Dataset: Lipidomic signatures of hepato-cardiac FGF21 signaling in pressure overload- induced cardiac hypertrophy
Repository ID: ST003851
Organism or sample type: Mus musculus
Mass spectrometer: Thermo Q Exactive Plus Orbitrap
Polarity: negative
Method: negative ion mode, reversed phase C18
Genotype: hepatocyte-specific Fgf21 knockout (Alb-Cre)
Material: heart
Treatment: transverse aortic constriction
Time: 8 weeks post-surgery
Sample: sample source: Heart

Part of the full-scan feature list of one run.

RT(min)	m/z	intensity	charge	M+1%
14.33	519.0266	9.8e4	-	-
14.33	229.0090	9.2e4	-	-
14.33	176.9970	9.2e4	-	-
14.33	209.9483	7.7e4	-	-
14.33	289.0118	7.5e4	-	-
14.33	713.6213	7.5e4	-	-
14.33	230.9881	7.2e4	-	-
14.33	212.9973	7.0e4	-	-
14.33	205.0086	6.4e4	-	-
14.33	407.0150	6.0e4	-	-
14.33	232.9840	6.0e4	-	-
14.33	639.0661	5.9e4	-	-
14.34	631.0417	6.5e4	-	-
14.34	335.0141	5.8e4	-	-
14.36	467.0339	6.5e4	-	-
14.36	303.0074	5.9e4	-	-
14.37	746.6139	1.0e5	-	-
14.37	264.9908	7.3e4	-	-
14.38	194.9878	7.8e4	-	-
14.38	367.0040	6.0e4	-	-
14.39	212.9973	8.2e4	-	-
14.39	243.9529	6.0e4	-	-
14.39	451.0027	5.8e4	-	-
14.42	206.9417	3.2e5	-	-
14.42	248.8257	2.4e5	-	-
14.42	887.7239	8.9e4	-	-
14.42	212.9102	8.5e4	-	-
14.42	274.9959	6.1e4	-	-
14.43	206.9719	1.1e5	-	-
14.43	1029.8673	6.1e4	-	-
14.43	445.0318	6.1e4	-	-
14.44	218.8774	1.4e5	-	-
14.44	525.0191	5.7e4	-	-
14.46	333.8567	2.0e5	-	-
14.46	1004.7700	1.3e5	1	59
14.46	221.0241	7.0e4	-	-
14.46	312.1675	6.2e4	-	-
14.47	779.5991	2.1e5	1	66
14.47	335.8567	1.3e5	-	-
14.47	916.7032	7.4e4	-	-
14.47	890.6877	6.7e4	-	-
14.49	164.8943	3.7e5	-	-
14.50	245.8243	2.2e5	-	-
14.52	746.6143	9.6e4	-	-
14.53	176.8865	9.6e4	-	-
14.53	235.9305	7.9e4	-	-
14.54	808.6141	3.3e5	1	62
14.54	828.6499	2.2e5	1	58
14.54	236.9300	2.0e5	-	-
14.54	368.9996	7.2e4	-	-
14.55	1012.7753	2.6e5	1	59
14.55	684.6073	2.4e5	1	46
14.55	197.8071	1.8e5	-	-
14.55	195.8100	1.3e5	-	-
14.55	245.0040	6.9e4	-	-
14.55	317.0043	6.4e4	-	-
14.55	597.0559	6.4e4	-	-
14.56	232.9295	9.0e4	-	-
14.56	397.0115	6.7e4	-	-
14.57	371.0152	8.8e4	-	-
14.57	567.0283	5.9e4	-	-
14.60	1493.9503	3.0e5	1	94
14.60	385.0115	5.9e4	-	-
14.62	220.9838	7.5e4	-	-
14.62	331.0029	5.8e4	-	-
14.64	176.8583	2.9e5	-	-
14.65	771.4798	1.1e5	2	83
14.65	844.5963	6.5e4	-	-
14.65	525.0561	6.4e4	-	-
14.65	839.6198	6.3e4	-	-
14.65	637.0333	5.9e4	-	-
14.65	565.0125	5.8e4	-	-
14.66	230.9881	6.7e4	-	-
14.66	248.9956	6.1e4	-	-
14.67	391.0024	6.1e4	-	-
14.67	647.0534	5.9e4	-	-
14.68	212.9973	6.9e4	-	-
14.68	653.0453	5.8e4	-	-
14.70	165.0658	5.8e4	-	-
14.71	1056.8021	2.9e5	1	75
14.71	219.8748	2.1e5	-	-
14.71	197.8514	2.0e5	-	-
14.71	195.8543	1.9e5	-	-
14.71	197.8071	1.8e5	-	-
14.71	249.8919	1.5e5	-	-
14.71	166.0862	1.4e5	-	-
14.71	153.8674	1.3e5	-	-
14.71	236.8685	7.8e4	-	-
14.71	582.5306	7.5e4	-	-
14.71	233.8694	6.6e4	-	-
14.71	209.0925	6.3e4	-	-
14.71	483.0454	6.1e4	-	-
14.73	204.8782	3.7e5	-	-
14.73	214.8508	3.7e5	-	-
14.73	211.8493	3.6e5	-	-
14.73	205.8770	3.6e5	-	-
14.73	179.8561	3.5e5	-	-
14.73	192.8554	3.0e5	-	-
14.73	201.8791	3.0e5	-	-
14.73	170.8321	2.8e5	-	-
14.73	214.8458	2.8e5	-	-
14.73	208.8484	2.7e5	-	-
14.73	696.6523	2.7e5	-	-
14.73	161.9124	2.6e5	-	-
14.73	209.8799	2.5e5	-	-
14.73	203.8774	2.4e5	-	-
14.73	178.8554	2.3e5	-	-
14.73	206.8784	2.3e5	-	-
14.73	150.8883	2.2e5	-	-
14.73	181.8562	2.1e5	-	-
14.73	199.8503	2.1e5	-	-
14.73	184.8577	2.0e5	-	-
14.73	211.8463	1.9e5	-	-
14.73	212.8451	1.9e5	-	-
14.73	163.8391	1.9e5	-	-
14.73	168.8351	1.9e5	-	-
14.73	239.8682	1.6e5	-	-
14.73	165.8362	1.5e5	-	-
14.73	218.8772	1.5e5	-	-
14.73	172.8291	1.4e5	-	-
14.73	410.1626	1.3e5	-	-
14.73	210.8455	1.2e5	-	-
14.73	173.8813	1.1e5	-	-
14.73	216.8479	1.1e5	-	-
14.73	213.8464	1.1e5	-	-
14.73	396.1468	1.0e5	-	-
14.73	234.8196	1.0e5	-	-
14.73	152.8854	8.5e4	-	-
14.73	237.8674	7.5e4	-	-
14.73	307.0025	7.3e4	-	-
14.73	445.0121	6.0e4	-	-
14.73	220.1086	6.0e4	-	-
14.73	217.0976	5.9e4	-	-
14.73	155.8644	5.7e4	-	-
14.75	1419.9349	1.2e5	1	103
14.77	601.0311	7.2e4	-	-
14.77	417.0174	6.9e4	-	-
14.77	245.0041	6.3e4	-	-
14.77	559.0217	6.3e4	-	-
14.77	697.0505	6.1e4	-	-
14.77	347.0140	5.8e4	-	-
14.78	1469.9501	2.9e5	1	90
14.78	581.0443	6.9e4	-	-
14.78	413.0059	6.4e4	-	-
14.78	589.0321	6.2e4	-	-
14.78	523.0232	5.9e4	-	-
14.81	708.6519	3.1e5	1	41
14.81	445.0320	6.0e4	-	-
14.82	381.2326	6.6e4	-	-
14.83	746.6151	3.0e5	-	-
14.83	175.0866	6.1e4	-	-
14.84	463.0227	7.9e4	-	-
14.84	1028.8700	5.8e4	-	-
14.85	779.5813	8.2e4	-	-
14.85	187.9409	6.1e4	-	-
14.86	431.0163	7.7e4	-	-
14.86	397.0311	6.4e4	-	-
14.86	539.0350	6.4e4	-	-
14.86	603.0481	6.1e4	-	-
14.86	637.0509	6.1e4	-	-
14.86	449.0236	6.0e4	-	-
14.86	547.0586	5.7e4	-	-
14.87	495.0288	1.0e5	-	-
14.87	609.0386	8.1e4	-	-
14.87	591.0478	6.8e4	-	-
14.87	367.0041	6.5e4	-	-
14.87	477.0383	5.9e4	-	-
14.88	341.0041	1.1e5	-	-
14.89	176.8582	1.9e5	-	-
14.90	176.9970	6.4e4	-	-
14.90	159.9777	5.7e4	-	-
14.91	158.8919	2.1e5	-	-
14.91	243.8992	2.1e5	-	-
14.91	206.8501	2.1e5	-	-
14.91	240.8250	1.4e5	-	-
14.91	214.8458	1.2e5	-	-
14.91	208.8485	1.2e5	-	-
14.91	212.9973	8.4e4	-	-
14.91	742.6328	7.6e4	-	-
14.91	245.8947	7.5e4	-	-
14.91	211.8463	6.5e4	-	-
14.91	575.0530	6.4e4	-	-
14.91	331.0229	5.7e4	-	-
14.92	179.8591	2.8e5	-	-
14.92	182.8606	2.7e5	-	-
14.92	209.8491	2.6e5	-	-
14.92	176.8584	2.4e5	-	-
14.92	210.8479	2.3e5	-	-
14.92	182.8556	2.2e5	-	-
14.92	150.8883	1.7e5	-	-
14.92	207.8778	1.2e5	-	-
14.92	181.8562	9.5e4	-	-
14.92	843.5936	8.0e4	-	-
14.92	330.8575	7.3e4	-	-
14.92	669.0398	6.8e4	-	-
14.92	335.0141	6.8e4	-	-
14.92	427.0414	6.2e4	-	-
14.92	507.0285	6.2e4	-	-
14.92	621.0385	6.2e4	-	-
14.92	363.0297	5.9e4	-	-
